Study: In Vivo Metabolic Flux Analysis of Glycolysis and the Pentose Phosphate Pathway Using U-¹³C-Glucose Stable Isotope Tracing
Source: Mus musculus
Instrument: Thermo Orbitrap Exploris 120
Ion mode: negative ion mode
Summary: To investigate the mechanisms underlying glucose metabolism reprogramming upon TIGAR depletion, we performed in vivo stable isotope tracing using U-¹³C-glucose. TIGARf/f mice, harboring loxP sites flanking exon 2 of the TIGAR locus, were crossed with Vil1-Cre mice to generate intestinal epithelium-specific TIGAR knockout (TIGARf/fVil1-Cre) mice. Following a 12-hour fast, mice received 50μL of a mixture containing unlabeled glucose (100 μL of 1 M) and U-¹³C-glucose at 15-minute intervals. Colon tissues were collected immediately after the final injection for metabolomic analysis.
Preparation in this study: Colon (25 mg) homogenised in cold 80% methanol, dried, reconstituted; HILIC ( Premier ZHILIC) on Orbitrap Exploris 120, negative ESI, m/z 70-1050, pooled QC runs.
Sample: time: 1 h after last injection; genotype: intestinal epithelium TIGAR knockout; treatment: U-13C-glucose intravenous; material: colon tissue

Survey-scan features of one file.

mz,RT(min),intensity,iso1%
152.996,4.33,4.5e5,-
129.058,4.33,4.2e5,-
157.014,4.33,3.6e5,-
593.035,4.33,3.3e5,-
792.052,4.33,2.8e5,-
606.900,4.33,2.3e5,-
203.087,4.33,2.0e6,-
129.019,4.33,1.5e6,-
73.029,4.33,1.3e6,-
443.057,4.33,1.3e6,17
358.046,4.33,1.3e6,-
201.071,4.33,1.2e6,18
641.071,4.33,1.2e6,-
395.021,4.33,6.7e5,-
119.017,4.33,4.0e5,-
375.002,4.33,3.9e5,-
839.085,4.33,3.8e5,-
746.153,4.33,3.0e5,-
769.067,4.33,1.7e6,34
351.057,4.33,9.2e5,16
174.017,4.33,5.6e5,-
801.014,4.33,5.4e5,-
657.045,4.33,4.5e5,-
730.179,4.33,4.4e5,-
178.032,4.33,3.9e5,-
459.031,4.33,2.9e5,-
983.054,4.33,2.5e5,-
807.023,4.34,1.0e6,31
822.996,4.34,4.0e5,-
855.059,4.34,3.4e5,-
1005.035,4.34,3.2e5,-
603.001,4.34,3.1e5,-
785.041,4.34,1.6e6,32
791.049,4.34,1.0e6,-
72.017,4.34,7.4e5,-
410.995,4.34,3.1e5,-
98.949,4.34,2.6e5,-
190.036,4.34,2.1e5,-
141.017,4.35,1.6e6,-
755.078,4.35,3.0e5,-
557.064,4.35,3.0e5,-
563.072,4.36,2.3e5,-
260.002,4.36,3.1e5,-
147.069,4.37,7.7e5,-
112.052,4.37,1.2e6,-
134.895,4.37,2.1e5,-
249.047,4.37,2.1e5,-
173.009,4.37,1.3e6,7
226.996,4.37,5.9e5,-
290.945,4.37,2.6e5,-
142.999,4.38,1.8e6,-
230.039,4.38,1.0e6,16
227.065,4.38,8.3e5,20
116.929,4.38,6.6e5,-
315.120,4.38,4.5e5,-
173.009,4.38,1.4e6,7
313.113,4.39,1.7e6,-
89.024,4.39,1.5e6,-
165.040,4.39,7.6e5,-
361.091,4.39,7.6e5,19
314.116,4.39,6.5e5,-
154.062,4.39,5.3e5,-
88.040,4.39,4.9e5,-
388.110,4.39,4.6e5,20
148.072,4.39,5.6e5,-
474.193,4.39,4.4e5,45
109.041,4.39,3.8e5,-
375.070,4.39,2.4e5,-
127.051,4.40,2.0e6,-
199.064,4.40,2.9e5,-
737.226,4.40,2.5e5,37
129.058,4.40,2.4e5,-
167.044,4.40,2.3e5,-
659.268,4.40,2.2e5,39
402.165,4.40,1.6e6,27
147.069,4.40,1.3e6,-
784.150,4.40,8.8e5,34
398.120,4.40,7.7e5,-
198.061,4.40,6.4e5,-
292.072,4.40,3.2e5,-
328.124,4.40,3.2e5,-
163.061,4.40,3.0e5,-
852.304,4.40,3.0e5,32
444.172,4.40,2.6e5,-
128.035,4.41,8.6e5,-
655.223,4.41,8.0e5,-
175.072,4.41,3.3e5,-
133.014,4.42,8.0e5,-
109.041,4.42,4.1e5,-
671.197,4.42,4.0e5,-
913.329,4.42,3.1e5,30
134.047,4.42,2.9e5,-
928.299,4.42,2.7e5,33
209.030,4.42,2.4e5,-
168.043,4.42,1.2e6,6
113.036,4.42,9.9e5,-
152.996,4.42,9.1e5,-
118.051,4.42,8.5e5,-
277.140,4.42,4.9e5,12
168.078,4.42,3.4e5,-
200.068,4.42,2.9e5,-
520.123,4.42,2.6e5,36
777.226,4.42,2.5e5,83
177.040,4.42,2.3e5,-
89.024,4.42,1.7e6,-
299.102,4.42,8.0e5,12
198.061,4.42,7.8e5,-
428.109,4.42,6.7e5,18
243.077,4.42,5.0e5,-
245.090,4.42,4.0e5,-
1027.403,4.42,3.6e5,38
348.087,4.42,2.8e5,-
197.022,4.42,2.5e5,-
457.168,4.42,2.3e5,-
905.777,4.42,2.1e5,62
75.009,4.43,9.2e5,-
171.006,4.43,8.8e5,7
319.091,4.43,8.2e5,12
912.325,4.43,7.9e5,-
257.043,4.43,7.6e5,-
209.155,4.43,5.7e5,-
88.040,4.43,5.1e5,-
499.183,4.43,3.3e5,-
317.114,4.43,2.8e5,-
202.079,4.43,1.8e6,13
154.062,4.43,1.5e6,-
191.020,4.43,1.1e6,18
203.087,4.43,9.5e5,-
78.959,4.43,9.3e5,-
104.035,4.43,7.3e5,-
132.050,4.43,5.1e5,-
78.958,4.43,3.9e5,-
92.259,4.43,2.6e5,-
656.226,4.43,2.1e5,-
770.301,4.44,6.3e5,26
305.135,4.44,3.6e5,-
114.020,4.44,1.8e6,6
147.030,4.44,6.7e5,-
832.301,4.44,4.6e5,-
70.030,4.44,2.9e5,-
388.149,4.45,1.9e6,14
95.025,4.45,6.8e5,-
806.278,4.45,2.7e5,-
299.097,4.45,7.5e5,-
187.109,4.45,3.8e5,-
852.304,4.45,3.3e5,-
902.354,4.45,2.2e5,-
112.052,4.46,1.2e6,6
102.056,4.46,2.7e5,-
645.252,4.46,2.1e5,31
361.138,4.47,2.0e6,16
272.086,4.47,9.4e5,24
213.049,4.47,2.7e5,-
259.013,4.47,1.1e6,7
189.013,4.47,6.5e5,-
230.115,4.47,3.1e5,-
191.067,4.48,2.4e5,-
186.038,4.48,5.1e5,10
281.087,4.48,2.7e5,16
446.152,4.49,2.9e5,-
307.067,4.49,1.1e6,12
189.013,4.50,9.8e5,7
216.024,4.50,6.1e5,-
196.029,4.50,2.1e5,-
230.039,4.50,2.1e5,-
142.999,4.50,5.8e5,-
134.895,4.50,4.3e5,-
146.966,4.50,2.1e5,-
99.009,4.51,4.2e5,-
194.906,4.51,6.8e5,-
75.009,4.51,3.6e5,-
154.947,4.51,2.7e5,-
111.009,4.52,4.9e5,-
83.014,4.52,3.6e5,-
119.035,4.52,2.3e5,-
154.062,4.53,1.7e6,-
195.051,4.53,1.4e6,-
101.024,4.53,9.7e5,-
117.019,4.53,4.5e5,-
89.024,4.53,1.4e6,-
278.981,4.53,4.7e5,10
404.105,4.54,4.6e5,15
170.046,4.54,4.2e5,19
85.029,4.54,1.7e6,-
377.086,4.54,7.6e5,14
159.030,4.54,6.9e5,-
116.929,4.55,1.8e6,-
177.040,4.55,1.3e6,-
408.162,4.55,3.1e5,-
281.004,4.55,2.3e5,-
298.130,4.55,2.2e5,-
115.004,4.55,1.1e6,-
199.001,4.55,7.4e5,-
197.058,4.55,3.1e5,-
241.094,4.55,2.8e5,-
148.062,4.55,2.5e5,-
393.112,4.55,2.3e5,-
305.045,4.55,2.2e5,-
195.051,4.56,2.1e6,-
166.975,4.56,7.6e5,-
225.099,4.56,4.5e5,-
298.932,4.56,2.6e5,-
146.082,4.56,2.1e5,-
114.020,4.56,1.3e6,-
78.959,4.56,1.1e6,-
173.093,4.56,9.9e5,-
341.030,4.56,8.5e5,-
146.065,4.56,8.0e5,-
293.098,4.56,8.0e5,-
118.051,4.56,7.9e5,-
173.009,4.56,7.9e5,-
306.077,4.56,6.7e5,-
128.035,4.56,6.0e5,-
284.099,4.56,5.9e5,-
296.108,4.56,4.2e5,-
168.989,4.56,3.8e5,-
160.062,4.56,3.6e5,-
168.078,4.56,3.5e5,-
95.025,4.56,3.2e5,-
95.014,4.56,3.1e5,-
504.263,4.56,3.1e5,-
282.958,4.56,2.6e5,-
122.045,4.56,2.5e5,-
295.105,4.56,2.4e5,-
226.103,4.56,2.3e5,-
70.030,4.56,2.1e5,-
109.041,4.56,2.0e5,-
238.156,4.56,2.0e6,23
367.105,4.56,1.8e6,18
220.083,4.56,1.7e6,-
172.053,4.56,1.4e6,-
291.092,4.56,1.3e6,-
217.119,4.56,1.2e6,-
98.061,4.56,1.1e6,-
171.049,4.56,1.0e6,-
292.095,4.56,9.3e5,-
217.003,4.56,8.2e5,-
323.146,4.56,7.9e5,-
317.129,4.56,7.9e5,-
88.040,4.56,6.0e5,-
366.109,4.56,5.4e5,-
390.102,4.56,5.2e5,37
222.089,4.56,4.6e5,-
293.176,4.56,4.6e5,-
173.056,4.56,4.4e5,-
294.102,4.56,4.4e5,-
132.050,4.56,4.1e5,-
166.044,4.56,3.9e5,-
209.030,4.56,3.3e5,-
184.073,4.56,2.9e5,-
224.096,4.56,2.8e5,-
123.048,4.56,2.8e5,-
128.055,4.56,2.4e5,-
486.999,4.56,2.1e5,-
97.030,4.57,1.3e6,-
178.072,4.57,1.2e6,-
244.130,4.57,1.1e6,-
127.051,4.57,9.3e5,-
327.087,4.57,9.2e5,-
120.038,4.57,7.5e5,-
221.086,4.57,7.3e5,-
185.076,4.57,7.2e5,-
223.093,4.57,4.9e5,-
202.083,4.57,4.7e5,-
221.012,4.57,4.5e5,-
547.169,4.57,3.5e5,-
183.069,4.57,3.3e5,-
81.035,4.57,3.2e5,-
148.072,4.57,2.1e5,-
132.067,4.57,2.0e5,-
230.151,4.57,1.5e6,13
201.071,4.57,1.3e6,16
72.009,4.57,6.3e5,-
92.034,4.57,4.8e5,-
143.035,4.57,3.8e5,-
237.091,4.57,3.7e5,-
321.049,4.57,3.3e5,-
78.919,4.57,2.9e5,-
106.042,4.57,2.7e5,-
236.105,4.57,2.6e5,-
606.894,4.57,2.6e5,-
112.012,4.57,2.5e5,-
73.029,4.58,1.2e6,-
222.062,4.58,8.6e5,-
113.024,4.58,6.3e5,-
265.148,4.58,5.9e5,-
223.020,4.58,5.4e5,-
169.012,4.58,4.9e5,-
72.993,4.58,4.9e5,-
253.056,4.58,4.5e5,-
253.145,4.58,4.1e5,-
225.062,4.58,3.7e5,-
103.004,4.58,3.7e5,-
105.019,4.58,3.4e5,-
341.109,4.58,2.9e5,-
328.984,4.58,2.8e5,-
320.997,4.58,2.8e5,-
100.040,4.58,2.7e5,-
262.955,4.58,2.7e5,-
166.054,4.58,2.5e5,-
279.233,4.58,2.4e5,-
275.174,4.58,2.4e5,-
126.028,4.58,2.2e5,-
201.025,4.58,6.6e5,-
152.996,4.58,5.2e5,-
75.009,4.59,1.7e6,-
298.024,4.59,5.8e5,-
140.012,4.59,3.1e5,-
187.109,4.59,3.0e5,-
156.991,4.59,2.9e5,-
193.035,4.59,2.4e5,-
145.014,4.59,2.1e5,-
305.023,4.59,5.4e5,-
80.917,4.59,2.6e5,-
229.119,4.59,2.5e5,-
236.971,4.59,2.1e5,-
104.035,4.61,1.3e6,-
116.072,4.61,4.1e5,-
134.895,4.61,2.9e5,-
88.040,4.62,3.5e5,-
134.895,4.64,4.8e5,-
116.929,4.64,1.7e6,-
194.906,4.65,1.1e6,-
134.047,4.65,2.3e5,-
146.966,4.65,3.1e5,-
183.986,4.65,2.0e5,-
99.009,4.68,1.3e6,-
321.130,4.68,3.3e5,13
264.109,4.69,3.9e5,13
234.976,4.69,2.5e5,10
178.072,4.69,2.4e5,-
359.119,4.69,2.5e5,-
215.033,4.70,1.7e6,8
99.009,4.70,1.4e6,-
85.029,4.70,1.0e6,-
71.014,4.70,9.5e5,-
83.014,4.70,7.0e5,-
180.059,4.70,5.9e5,-
131.046,4.70,3.8e5,7
278.981,4.70,3.7e5,-
124.007,4.70,3.4e5,-
116.972,4.70,2.4e5,-
119.035,4.70,2.1e5,-
154.062,4.70,9.0e5,-
134.047,4.70,2.5e5,-
85.029,4.71,7.5e5,-
71.014,4.72,5.0e5,-
134.895,4.73,5.2e5,-
146.966,4.73,3.5e5,-
172.958,4.74,2.6e5,-
256.092,4.75,3.8e5,24
174.088,4.75,8.7e5,18
542.070,4.75,2.2e5,18
259.066,4.75,2.2e5,22
131.083,4.76,1.3e6,9
85.004,4.76,3.1e5,-
259.013,4.77,2.0e5,-
134.047,4.78,3.6e5,-
337.078,4.78,5.1e5,27
165.041,4.78,3.1e5,-
195.906,4.79,4.0e5,-
71.014,4.79,3.9e5,-
632.018,4.79,2.6e5,23
910.574,4.79,2.2e5,36
179.056,4.79,1.7e6,-
89.024,4.79,1.1e6,-
298.024,4.79,8.2e5,10
576.093,4.79,6.6e5,-
577.097,4.79,6.3e5,17
676.066,4.79,6.0e5,25
602.049,4.79,3.5e5,43
758.069,4.79,2.4e5,28
100.934,4.79,2.2e5,-
610.036,4.79,1.8e6,22
191.020,4.79,1.7e6,14
290.034,4.79,9.7e5,16
286.060,4.79,7.3e5,28
228.945,4.79,6.8e5,-
692.039,4.79,5.2e5,26
166.018,4.79,4.9e5,14
292.080,4.79,3.9e5,-
200.056,4.79,3.7e5,16
168.025,4.79,3.0e5,-
214.965,4.79,2.9e5,-
616.044,4.79,2.7e5,27
594.564,4.79,2.3e5,20
348.087,4.80,1.2e6,16
136.892,4.80,7.9e5,-
133.014,4.80,6.5e5,-
135.895,4.80,3.0e5,-
141.017,4.80,1.3e6,-
378.098,4.80,1.2e6,23
378.104,4.80,8.6e5,18
175.025,4.80,6.8e5,-
117.929,4.80,3.1e5,13
774.043,4.80,2.5e5,-
172.958,4.80,2.1e5,-
134.047,4.81,4.1e5,7
381.108,4.81,3.8e5,17
92.034,4.81,2.0e5,-
